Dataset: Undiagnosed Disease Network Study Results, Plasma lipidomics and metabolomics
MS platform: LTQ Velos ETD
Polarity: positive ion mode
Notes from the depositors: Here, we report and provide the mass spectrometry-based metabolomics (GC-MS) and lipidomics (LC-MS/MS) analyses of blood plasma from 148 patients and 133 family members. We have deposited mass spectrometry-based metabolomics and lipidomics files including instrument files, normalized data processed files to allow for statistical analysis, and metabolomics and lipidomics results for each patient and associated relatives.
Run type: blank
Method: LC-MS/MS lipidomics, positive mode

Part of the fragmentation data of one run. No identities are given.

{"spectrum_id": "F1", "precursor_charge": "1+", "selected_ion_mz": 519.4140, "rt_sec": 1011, "peaks": [[251.7205, 20], [343.2926, 22], [359.2867, 16], [403.0847, 16], [413.9911, 17], [435.2095, 14], [451.2455, 16], [459.3675, 37], [460.7988, 15], [461.4105, 31], [463.5243, 24], [477.1409, 23], [483.4496, 20], [501.5806, 100], [502.5145, 14], [510.2765, 20], [511.0151, 53], [513.4442, 14]]}

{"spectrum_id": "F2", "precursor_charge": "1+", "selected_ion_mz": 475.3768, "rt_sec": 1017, "peaks": [[99.1079, 69], [113.1195, 46], [149.0311, 28], [155.1133, 59], [167.0426, 12], [169.1633, 46], [289.1414, 100], [303.2128, 58], [307.1904, 62], [317.2446, 67], [321.2077, 36], [335.2489, 32], [417.2166, 4], [457.3292, 5]]}

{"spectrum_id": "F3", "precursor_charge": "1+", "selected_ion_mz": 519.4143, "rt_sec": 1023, "peaks": [[154.9440, 11], [281.1026, 22], [343.2136, 14], [355.8687, 15], [361.7577, 24], [378.0047, 20], [433.7166, 13], [437.0769, 29], [458.7845, 13], [459.4734, 17], [460.9629, 48], [477.1356, 22], [479.1631, 11], [493.4088, 13], [501.4314, 100], [502.3101, 23], [510.4311, 19], [513.4189, 20]]}

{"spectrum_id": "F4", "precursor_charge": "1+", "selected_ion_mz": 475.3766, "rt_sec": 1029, "peaks": [[85.0953, 42], [99.0768, 63], [141.0508, 81], [148.9753, 25], [155.0650, 49], [167.0631, 4], [169.2088, 38], [289.0895, 100], [303.1468, 49], [307.1723, 63], [317.0717, 82], [321.1173, 35], [335.1378, 34], [415.0855, 5], [417.1770, 6], [457.4167, 10]]}

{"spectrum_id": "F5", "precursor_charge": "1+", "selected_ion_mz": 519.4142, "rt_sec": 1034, "peaks": [[129.0000, 13], [243.1790, 13], [320.9514, 12], [343.0910, 17], [358.2683, 18], [378.0390, 16], [384.4026, 17], [392.8864, 35], [435.3087, 16], [437.0099, 31], [456.9455, 14], [459.1899, 27], [460.2185, 14], [461.2269, 32], [477.3353, 14], [493.3230, 12], [501.4335, 100], [502.3380, 25]]}

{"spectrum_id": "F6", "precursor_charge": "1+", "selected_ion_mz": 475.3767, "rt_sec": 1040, "peaks": [[85.0848, 39], [99.1209, 56], [113.0249, 33], [127.0783, 10], [141.0883, 86], [149.0382, 24], [155.1364, 47], [169.1201, 53], [288.2514, 14], [289.1210, 100], [303.1306, 71], [307.2160, 51], [317.1144, 82], [321.1639, 27], [335.1584, 32], [390.1464, 6], [415.0533, 4], [417.1631, 7]]}

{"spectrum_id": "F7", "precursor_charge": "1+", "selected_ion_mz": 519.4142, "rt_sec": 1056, "peaks": [[184.9920, 12], [281.2256, 20], [377.8046, 16], [384.7949, 18], [385.4700, 26], [403.0689, 15], [424.2245, 10], [434.4682, 23], [437.2649, 39], [451.3618, 11], [459.0049, 32], [475.5821, 13], [477.0584, 28], [483.4583, 20], [494.8308, 10], [501.3931, 100], [508.5976, 16], [510.7452, 16]]}

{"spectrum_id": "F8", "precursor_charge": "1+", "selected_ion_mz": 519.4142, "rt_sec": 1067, "peaks": [[280.1163, 20], [281.0694, 34], [298.3599, 20], [384.3928, 46], [393.0327, 90], [434.3368, 44], [437.1686, 19], [447.7454, 24], [459.2155, 54], [461.1949, 40], [474.8564, 35], [476.0891, 21], [477.2993, 34], [501.3921, 100], [502.2841, 26], [504.2361, 19], [510.6104, 28], [511.3914, 17]]}

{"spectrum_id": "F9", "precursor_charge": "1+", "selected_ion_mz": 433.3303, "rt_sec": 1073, "peaks": [[85.1060, 57], [127.0999, 69], [141.1458, 75], [148.9800, 33], [275.1258, 100], [289.0826, 89], [293.1996, 31], [307.2252, 29], [321.0039, 21], [322.9724, 25], [415.4864, 5], [416.4162, 4]]}

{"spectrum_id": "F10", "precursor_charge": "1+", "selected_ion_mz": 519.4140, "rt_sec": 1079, "peaks": [[252.0885, 25], [343.0762, 91], [356.0182, 57], [357.1729, 25], [384.9683, 25], [434.0201, 24], [436.9304, 42], [437.9559, 24], [450.9922, 49], [459.2604, 55], [461.2575, 78], [475.0161, 81], [476.9769, 32], [479.2564, 24], [501.2935, 84], [502.4089, 49], [508.1365, 55], [510.9935, 100]]}

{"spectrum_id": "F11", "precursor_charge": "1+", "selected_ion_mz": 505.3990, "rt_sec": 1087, "peaks": [[329.3884, 4], [487.4703, 11], [496.8808, 100], [497.5053, 34]]}

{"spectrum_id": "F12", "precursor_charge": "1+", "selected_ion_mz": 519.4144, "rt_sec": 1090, "peaks": [[265.1772, 15], [296.1764, 12], [384.3397, 18], [393.1042, 43], [433.9442, 23], [434.9341, 17], [437.2491, 12], [447.7047, 12], [459.3194, 19], [461.3596, 42], [477.1133, 55], [479.1460, 17], [483.4149, 28], [492.8718, 21], [501.4403, 100], [502.4232, 34], [508.0805, 21], [510.9250, 20]]}

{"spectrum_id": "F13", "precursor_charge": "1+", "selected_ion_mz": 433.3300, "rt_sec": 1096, "peaks": [[85.0924, 52], [99.1305, 22], [127.0664, 76], [141.0639, 87], [149.0441, 37], [275.0515, 94], [289.0754, 100], [293.1222, 38], [307.1167, 38], [318.9217, 5], [320.9101, 23], [322.9250, 18], [375.0961, 6], [416.3026, 6]]}

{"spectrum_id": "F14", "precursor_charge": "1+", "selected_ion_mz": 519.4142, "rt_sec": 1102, "peaks": [[280.2540, 17], [307.0871, 14], [384.3380, 23], [393.0670, 39], [416.2122, 13], [433.5258, 18], [435.3320, 27], [437.1756, 50], [438.0508, 21], [459.3725, 45], [461.0649, 51], [475.2955, 15], [477.0860, 42], [483.5913, 27], [501.4082, 100], [502.3254, 28], [510.6084, 16], [511.5233, 14]]}

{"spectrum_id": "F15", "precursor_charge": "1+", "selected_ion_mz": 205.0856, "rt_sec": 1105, "peaks": [[92.1040, 20], [92.9688, 19], [106.8604, 17], [132.0410, 19], [141.8755, 18], [159.9986, 33], [164.9203, 100], [182.9296, 19]]}

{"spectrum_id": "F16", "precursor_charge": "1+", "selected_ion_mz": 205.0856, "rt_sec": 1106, "peaks": [[105.0536, 5], [145.9062, 5], [149.0360, 100], [187.1079, 11]]}

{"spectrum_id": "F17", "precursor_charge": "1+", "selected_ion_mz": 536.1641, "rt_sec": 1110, "peaks": [[147.0658, 14], [149.0450, 49], [167.0556, 6], [221.0847, 14], [223.0639, 11], [239.0951, 4], [281.0511, 100], [299.0617, 75], [326.9657, 12], [341.0181, 15], [344.9765, 17], [359.0284, 13], [415.0367, 54]]}

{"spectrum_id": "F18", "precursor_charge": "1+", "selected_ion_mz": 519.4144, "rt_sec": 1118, "peaks": [[384.3712, 15], [392.9227, 23], [434.1278, 20], [435.0916, 15], [437.2559, 18], [438.1623, 10], [445.3563, 10], [458.5253, 10], [459.2536, 15], [460.3655, 10], [461.2970, 23], [477.0870, 21], [493.7662, 11], [501.4415, 100], [502.3563, 29], [503.1702, 23], [507.7349, 10], [510.4492, 25]]}

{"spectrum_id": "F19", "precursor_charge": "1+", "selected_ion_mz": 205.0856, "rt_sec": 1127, "peaks": [[105.0231, 29], [162.1275, 61], [164.9206, 100], [173.9189, 25]]}

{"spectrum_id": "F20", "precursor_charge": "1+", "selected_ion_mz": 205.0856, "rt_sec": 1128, "peaks": [[144.9990, 5], [146.9565, 15], [149.0250, 100], [162.9131, 7], [164.0610, 6], [187.2250, 8]]}

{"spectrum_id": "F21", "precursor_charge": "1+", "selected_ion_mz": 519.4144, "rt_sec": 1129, "peaks": [[343.2261, 26], [344.6822, 26], [353.2819, 25], [377.7840, 27], [392.8028, 70], [407.3787, 27], [434.1465, 30], [435.0981, 60], [437.3330, 54], [451.3340, 32], [459.4716, 30], [460.1923, 25], [461.2368, 46], [475.6844, 32], [477.2402, 61], [483.4354, 34], [501.3394, 100], [502.3770, 46]]}

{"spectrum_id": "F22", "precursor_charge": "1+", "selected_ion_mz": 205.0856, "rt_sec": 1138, "peaks": [[159.9983, 38], [162.0399, 30], [162.1275, 57], [162.9315, 28], [164.9202, 100], [187.0104, 29], [205.0846, 99]]}

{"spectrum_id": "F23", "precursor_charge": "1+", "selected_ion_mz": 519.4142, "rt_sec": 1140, "peaks": [[207.8112, 32], [280.3018, 14], [281.2451, 18], [309.2572, 11], [333.9110, 13], [393.1739, 34], [432.2191, 11], [434.1478, 17], [437.2515, 17], [459.2329, 32], [460.2508, 23], [461.3698, 18], [477.1039, 46], [478.0890, 12], [483.2738, 19], [501.3317, 100], [510.0946, 15], [510.9764, 17]]}

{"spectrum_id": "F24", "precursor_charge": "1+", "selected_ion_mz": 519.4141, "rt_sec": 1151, "peaks": [[280.1767, 29], [281.2819, 23], [343.1204, 19], [357.1222, 15], [369.1393, 14], [370.2499, 15], [385.3326, 22], [386.8964, 19], [392.8701, 54], [434.0514, 56], [437.9581, 18], [459.1750, 50], [461.1636, 29], [463.2125, 24], [476.1098, 14], [501.5774, 100], [502.4585, 32], [511.0223, 13]]}

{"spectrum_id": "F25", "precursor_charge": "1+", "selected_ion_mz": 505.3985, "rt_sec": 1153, "peaks": [[446.9406, 5], [487.3699, 12], [488.4843, 5], [497.0463, 100]]}

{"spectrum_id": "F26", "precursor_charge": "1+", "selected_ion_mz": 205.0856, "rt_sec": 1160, "peaks": [[149.1074, 31], [162.1274, 81], [164.9201, 100], [180.9652, 28]]}

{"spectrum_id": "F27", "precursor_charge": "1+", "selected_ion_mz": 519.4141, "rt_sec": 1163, "peaks": [[281.3150, 21], [359.1753, 19], [365.4525, 13], [393.2363, 22], [437.1806, 20], [447.5070, 13], [450.8249, 21], [459.3652, 22], [461.1859, 48], [463.4803, 14], [471.3465, 13], [473.5626, 23], [475.1185, 31], [477.1837, 27], [501.5296, 100], [502.4505, 19], [503.3839, 13], [510.7095, 35]]}

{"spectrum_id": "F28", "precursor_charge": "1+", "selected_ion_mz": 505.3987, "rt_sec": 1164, "peaks": [[329.3305, 5], [447.3944, 6], [487.4422, 9], [496.8989, 100], [497.5049, 33]]}

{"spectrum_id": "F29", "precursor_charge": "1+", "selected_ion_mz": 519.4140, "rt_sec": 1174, "peaks": [[357.3877, 10], [384.2955, 20], [393.1745, 32], [435.3585, 16], [437.9920, 11], [459.8115, 16], [461.3203, 24], [473.6783, 21], [475.2827, 11], [477.2325, 41], [481.4430, 15], [483.4009, 18], [484.4178, 18], [497.4685, 11], [498.0803, 10], [501.5139, 100], [502.4036, 29], [510.9593, 10]]}

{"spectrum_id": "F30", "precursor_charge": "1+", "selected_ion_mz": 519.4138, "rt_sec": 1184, "peaks": [[114.1077, 13], [125.1539, 13], [128.9530, 34], [134.8482, 11], [184.8884, 100], [339.2253, 13], [357.1462, 40], [359.2734, 16], [391.7639, 12], [431.8163, 13], [483.8517, 16], [489.8214, 13]]}

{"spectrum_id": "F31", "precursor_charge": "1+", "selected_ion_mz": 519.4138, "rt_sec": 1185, "peaks": [[199.2493, 26], [280.2048, 15], [343.1597, 16], [344.1814, 10], [392.9687, 32], [407.2760, 9], [423.5051, 14], [433.9393, 19], [451.2612, 9], [459.2086, 45], [461.2693, 65], [462.0290, 11], [463.2589, 13], [477.0468, 29], [483.4919, 9], [501.4707, 100], [502.3191, 26], [510.7315, 24]]}

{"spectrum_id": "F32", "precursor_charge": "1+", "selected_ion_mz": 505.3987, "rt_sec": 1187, "peaks": [[370.8891, 4], [385.2209, 5], [421.1201, 4], [446.9409, 7], [487.4871, 15], [496.0322, 4], [497.0023, 100]]}

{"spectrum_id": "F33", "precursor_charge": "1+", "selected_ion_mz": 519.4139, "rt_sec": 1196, "peaks": [[336.2729, 32], [339.2072, 17], [343.1786, 22], [349.3607, 17], [355.4066, 16], [358.3476, 25], [393.1048, 25], [433.9343, 36], [437.1370, 33], [459.2866, 57], [460.5566, 43], [461.2319, 48], [474.9679, 16], [477.3086, 58], [483.4134, 24], [501.4314, 100], [502.2073, 44], [510.4220, 46]]}

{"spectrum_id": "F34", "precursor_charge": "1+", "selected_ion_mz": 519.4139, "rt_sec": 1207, "peaks": [[295.2539, 19], [336.3022, 19], [343.2257, 22], [447.4740, 21], [451.1392, 15], [459.2076, 14], [459.9803, 20], [461.2567, 67], [473.4513, 16], [475.1230, 36], [477.1602, 33], [478.5414, 18], [501.3529, 100], [502.0223, 31], [507.8997, 27], [508.8950, 24], [510.7305, 48], [513.4927, 14]]}

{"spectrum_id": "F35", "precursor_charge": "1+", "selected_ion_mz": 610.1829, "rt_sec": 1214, "peaks": [[147.0658, 4], [149.0450, 14], [221.0846, 32], [239.0952, 9], [266.9994, 10], [281.0512, 20], [285.0097, 21], [299.0618, 15], [355.0699, 100], [400.9849, 15], [415.0367, 11], [418.9955, 5]]}

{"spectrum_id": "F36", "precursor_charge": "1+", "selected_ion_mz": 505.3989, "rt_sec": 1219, "peaks": [[445.2133, 5], [446.9420, 13], [487.4002, 10], [488.2943, 8], [496.8078, 100], [497.4250, 38]]}

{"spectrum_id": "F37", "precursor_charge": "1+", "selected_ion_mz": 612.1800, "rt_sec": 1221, "peaks": [[149.0446, 23], [221.0840, 35], [222.0848, 8], [223.0806, 15], [239.0949, 11], [266.9992, 9], [281.0506, 17], [283.0474, 15], [285.0092, 19], [286.0107, 7], [287.0068, 14], [299.0617, 12], [301.0581, 10], [355.0694, 60], [356.0703, 38], [357.0673, 100], [402.9819, 18], [417.0345, 12]]}

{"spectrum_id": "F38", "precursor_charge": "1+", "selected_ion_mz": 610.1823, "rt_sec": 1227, "peaks": [[147.0651, 5], [149.0446, 13], [221.0841, 33], [239.0940, 11], [266.9992, 11], [281.0506, 16], [285.0086, 21], [299.0608, 12], [355.0692, 100], [400.9837, 13], [415.0355, 8]]}

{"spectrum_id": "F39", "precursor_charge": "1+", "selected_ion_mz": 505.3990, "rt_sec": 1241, "peaks": [[447.4217, 4], [487.2510, 13], [496.8142, 100], [497.4442, 24]]}

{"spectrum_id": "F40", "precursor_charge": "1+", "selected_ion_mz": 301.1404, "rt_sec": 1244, "peaks": [[121.0164, 12], [159.0608, 6], [169.9974, 19], [188.1089, 17], [227.1828, 19], [229.2188, 5], [233.0602, 11], [241.2661, 44], [242.0428, 8], [245.0605, 56], [255.2414, 44], [257.1293, 9], [258.1190, 18], [273.1854, 21], [283.2897, 100], [284.1731, 39]]}

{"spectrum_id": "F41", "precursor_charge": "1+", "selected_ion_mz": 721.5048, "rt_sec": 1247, "peaks": [[177.1922, 23], [283.2940, 29], [386.1185, 22], [574.4239, 74], [580.5632, 25], [603.0787, 28], [623.6950, 28], [636.3693, 100], [639.3143, 68], [644.1993, 24], [653.2024, 49], [661.5751, 43], [663.3322, 83], [685.7153, 21], [702.5975, 24], [703.5912, 46], [704.6534, 29], [712.3413, 20]]}

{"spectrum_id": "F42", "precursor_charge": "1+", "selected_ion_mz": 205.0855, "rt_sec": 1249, "peaks": [[95.1139, 38], [121.1013, 46], [146.9104, 64], [159.1156, 57], [162.1274, 98], [164.9202, 100], [187.0093, 56]]}

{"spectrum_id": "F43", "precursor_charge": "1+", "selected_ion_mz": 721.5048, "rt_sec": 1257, "peaks": [[283.2462, 24], [463.3902, 40], [464.3612, 100], [573.6045, 26], [574.5250, 84], [601.5429, 21], [606.6050, 15], [623.5975, 26], [636.2719, 54], [639.2064, 29], [644.5567, 17], [660.7052, 21], [661.6318, 26], [663.4224, 50], [677.2294, 27], [686.5032, 17], [703.6104, 34], [704.5430, 46]]}

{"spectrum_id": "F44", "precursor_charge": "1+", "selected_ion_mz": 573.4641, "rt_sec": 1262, "peaks": [[128.9533, 100], [130.9605, 31], [167.8691, 32], [301.7203, 35], [333.8076, 33], [342.8123, 33], [357.1512, 43], [369.9789, 37], [385.8236, 30], [388.2182, 32], [425.3034, 32], [479.4812, 33], [554.3527, 44], [570.2133, 33]]}

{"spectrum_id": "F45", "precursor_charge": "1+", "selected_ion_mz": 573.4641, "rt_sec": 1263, "peaks": [[300.2933, 17], [357.2128, 15], [365.8408, 18], [383.3401, 19], [384.3256, 25], [412.4166, 16], [468.4569, 34], [488.3692, 14], [489.1499, 19], [491.0990, 12], [505.1805, 18], [512.8206, 11], [515.1542, 34], [554.5415, 24], [555.4854, 48], [556.4001, 59], [564.3425, 100], [565.1843, 15]]}

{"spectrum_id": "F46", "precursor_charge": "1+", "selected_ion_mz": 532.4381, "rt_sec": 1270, "peaks": [[273.1795, 4], [274.1514, 6], [292.2989, 4], [331.1917, 7], [345.1491, 9], [346.2320, 18], [357.1231, 4], [447.0995, 5], [472.2919, 5], [515.2203, 100]]}

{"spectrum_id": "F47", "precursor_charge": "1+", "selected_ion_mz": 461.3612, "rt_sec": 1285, "peaks": [[83.1083, 9], [85.0727, 42], [99.0833, 47], [113.0908, 8], [141.0529, 78], [148.9638, 15], [155.0394, 62], [166.9990, 5], [289.0239, 100], [303.0814, 82], [307.1082, 46], [321.1453, 29], [401.2018, 4], [443.4337, 4], [452.7341, 19]]}

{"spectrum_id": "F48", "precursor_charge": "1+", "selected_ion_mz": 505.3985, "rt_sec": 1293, "peaks": [[370.8130, 6], [447.2457, 11], [487.5062, 9], [496.8680, 100], [497.4808, 23]]}

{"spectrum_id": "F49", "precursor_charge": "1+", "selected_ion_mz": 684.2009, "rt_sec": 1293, "peaks": [[147.0656, 9], [149.0448, 31], [207.0322, 9], [221.0845, 47], [223.0636, 7], [225.0428, 28], [239.0948, 15], [266.9989, 9], [281.0508, 19], [285.0094, 18], [299.0614, 13], [341.0177, 100], [355.0698, 72], [359.0280, 79], [400.9844, 17], [418.9952, 5], [429.0886, 45], [475.0034, 8]]}

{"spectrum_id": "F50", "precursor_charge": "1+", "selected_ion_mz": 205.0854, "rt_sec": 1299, "peaks": [[145.9827, 44], [146.1612, 25], [159.9973, 39], [162.1274, 43], [177.1060, 24], [187.1109, 31], [205.0889, 100]]}

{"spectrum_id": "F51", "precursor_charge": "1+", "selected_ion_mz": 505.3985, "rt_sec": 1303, "peaks": [[447.0083, 5], [487.4109, 12], [488.4060, 7], [496.8165, 100], [497.4339, 36]]}

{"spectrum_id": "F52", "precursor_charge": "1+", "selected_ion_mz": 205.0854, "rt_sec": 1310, "peaks": [[123.0910, 39], [149.1310, 45], [159.9985, 89], [162.1278, 100], [164.9208, 63], [165.9420, 43], [185.8523, 40], [187.1081, 38], [195.0359, 39], [202.1121, 38]]}

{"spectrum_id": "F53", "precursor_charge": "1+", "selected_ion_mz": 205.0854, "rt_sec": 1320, "peaks": [[97.0018, 38], [143.8663, 44], [146.9120, 57], [156.1333, 41], [159.9980, 100], [162.1280, 64], [164.9207, 56], [187.0110, 65]]}

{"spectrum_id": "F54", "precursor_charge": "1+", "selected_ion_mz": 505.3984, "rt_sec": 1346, "peaks": [[370.7332, 7], [447.1019, 6], [463.0710, 6], [487.4158, 26], [488.4444, 5], [496.8365, 100], [497.4436, 22]]}

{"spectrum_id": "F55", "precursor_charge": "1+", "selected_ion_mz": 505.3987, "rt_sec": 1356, "peaks": [[393.4622, 4], [487.2863, 15], [488.4371, 9], [496.9506, 100]]}

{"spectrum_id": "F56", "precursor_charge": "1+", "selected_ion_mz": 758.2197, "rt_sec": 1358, "peaks": [[147.0656, 17], [149.0448, 61], [167.0554, 8], [207.0321, 9], [221.0844, 52], [225.0429, 28], [239.0949, 16], [281.0508, 100], [285.0095, 13], [299.0614, 75], [326.9652, 12], [341.0177, 71], [344.9759, 16], [355.0696, 51], [359.0280, 57], [415.0362, 60], [429.0883, 19], [475.0032, 8]]}

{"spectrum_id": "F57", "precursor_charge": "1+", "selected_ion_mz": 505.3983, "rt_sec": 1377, "peaks": [[329.3231, 5], [447.1377, 8], [487.4355, 17], [488.5081, 10], [496.8021, 100], [497.4455, 32]]}

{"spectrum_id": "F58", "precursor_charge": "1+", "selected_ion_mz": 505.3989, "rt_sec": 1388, "peaks": [[447.0910, 9], [463.1506, 4], [487.5487, 15], [496.8742, 100], [497.5010, 29]]}

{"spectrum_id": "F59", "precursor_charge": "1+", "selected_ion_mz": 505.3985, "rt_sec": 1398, "peaks": [[329.2975, 4], [447.1213, 6], [487.3142, 20], [488.4615, 9], [496.9567, 100]]}

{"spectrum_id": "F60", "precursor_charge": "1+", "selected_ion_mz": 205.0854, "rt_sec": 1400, "peaks": [[145.9828, 67], [146.9124, 47], [148.9300, 29], [159.9977, 100], [162.1278, 63], [187.0097, 53]]}

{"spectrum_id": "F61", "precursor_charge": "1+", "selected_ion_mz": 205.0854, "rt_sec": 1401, "peaks": [[145.0114, 5], [146.9045, 30], [148.9484, 100], [187.0530, 12]]}

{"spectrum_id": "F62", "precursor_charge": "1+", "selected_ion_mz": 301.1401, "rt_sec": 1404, "peaks": [[171.1611, 8], [173.2228, 15], [187.1146, 10], [198.0909, 6], [213.0998, 9], [217.1643, 8], [233.0108, 17], [240.2325, 31], [241.1364, 19], [241.9917, 22], [242.9692, 27], [245.1273, 100], [255.2452, 35], [256.9559, 15], [258.1505, 6], [259.2318, 10], [282.9188, 63], [284.3274, 55]]}

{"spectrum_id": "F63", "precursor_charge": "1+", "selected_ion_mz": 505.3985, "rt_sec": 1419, "peaks": [[447.2766, 7], [487.4694, 19], [488.4322, 7], [496.8475, 100], [497.4870, 24]]}

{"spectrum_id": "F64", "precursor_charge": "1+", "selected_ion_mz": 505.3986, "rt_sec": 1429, "peaks": [[445.1363, 5], [447.1616, 9], [487.4737, 13], [488.4581, 11], [496.8182, 100], [497.4251, 19]]}

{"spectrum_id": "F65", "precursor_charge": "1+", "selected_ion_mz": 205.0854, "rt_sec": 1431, "peaks": [[95.8612, 26], [100.9543, 34], [138.8616, 26], [145.9830, 48], [159.9981, 100], [162.1274, 56], [187.0111, 74]]}

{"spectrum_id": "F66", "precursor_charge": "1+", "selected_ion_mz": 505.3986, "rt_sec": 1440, "peaks": [[329.2150, 5], [420.4675, 6], [445.1949, 6], [447.1078, 9], [463.2217, 5], [469.5258, 7], [487.4622, 17], [488.3930, 4], [496.7256, 100], [497.3997, 27]]}

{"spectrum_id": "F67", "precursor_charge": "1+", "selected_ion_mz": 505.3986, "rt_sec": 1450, "peaks": [[447.1011, 8], [487.4846, 16], [488.4606, 5], [496.9517, 100]]}

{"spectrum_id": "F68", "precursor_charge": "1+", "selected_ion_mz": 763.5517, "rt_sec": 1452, "peaks": [[357.1458, 8], [371.1606, 6], [510.2210, 7], [745.5369, 100]]}

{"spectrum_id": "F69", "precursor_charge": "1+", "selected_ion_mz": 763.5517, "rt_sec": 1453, "peaks": [[393.2111, 13], [507.4959, 5], [510.3523, 4], [537.5596, 5], [678.3231, 8], [681.5589, 4], [703.8436, 4], [705.4222, 24], [745.5896, 100], [746.4988, 7], [747.5885, 17]]}

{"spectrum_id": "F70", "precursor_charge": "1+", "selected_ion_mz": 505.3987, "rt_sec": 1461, "peaks": [[447.1495, 6], [487.4722, 11], [496.8970, 100]]}

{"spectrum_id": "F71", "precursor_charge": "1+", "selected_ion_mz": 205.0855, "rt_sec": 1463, "peaks": [[90.0547, 33], [98.9167, 30], [138.1800, 39], [145.9812, 70], [159.9975, 100], [162.1279, 79], [187.0114, 57], [203.1333, 38]]}

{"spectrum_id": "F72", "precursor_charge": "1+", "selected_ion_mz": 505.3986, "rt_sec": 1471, "peaks": [[447.2185, 7], [462.8595, 5], [487.3734, 16], [488.4244, 6], [496.9688, 100], [498.0026, 4]]}

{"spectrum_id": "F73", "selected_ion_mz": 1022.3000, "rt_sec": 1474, "peaks": [[616.3883, 34], [701.3140, 31], [716.7164, 30], [744.4335, 41], [840.4988, 48], [872.1299, 45], [873.0872, 33], [900.7270, 42], [937.3487, 100], [946.5986, 61], [954.8168, 54], [962.3882, 98], [963.1038, 32], [964.2307, 54], [986.0177, 41], [1004.1246, 30], [1004.9182, 33], [1005.9314, 30]]}

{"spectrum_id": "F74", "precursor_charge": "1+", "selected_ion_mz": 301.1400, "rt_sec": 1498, "peaks": [[161.1852, 8], [171.0985, 27], [173.0828, 23], [193.1785, 25], [208.1035, 27], [215.9240, 14], [219.1448, 26], [232.9958, 16], [240.2627, 34], [241.1778, 32], [242.2052, 8], [243.0171, 17], [245.1618, 89], [255.2789, 43], [259.3036, 11], [265.1384, 12], [283.2105, 65], [284.2624, 100]]}
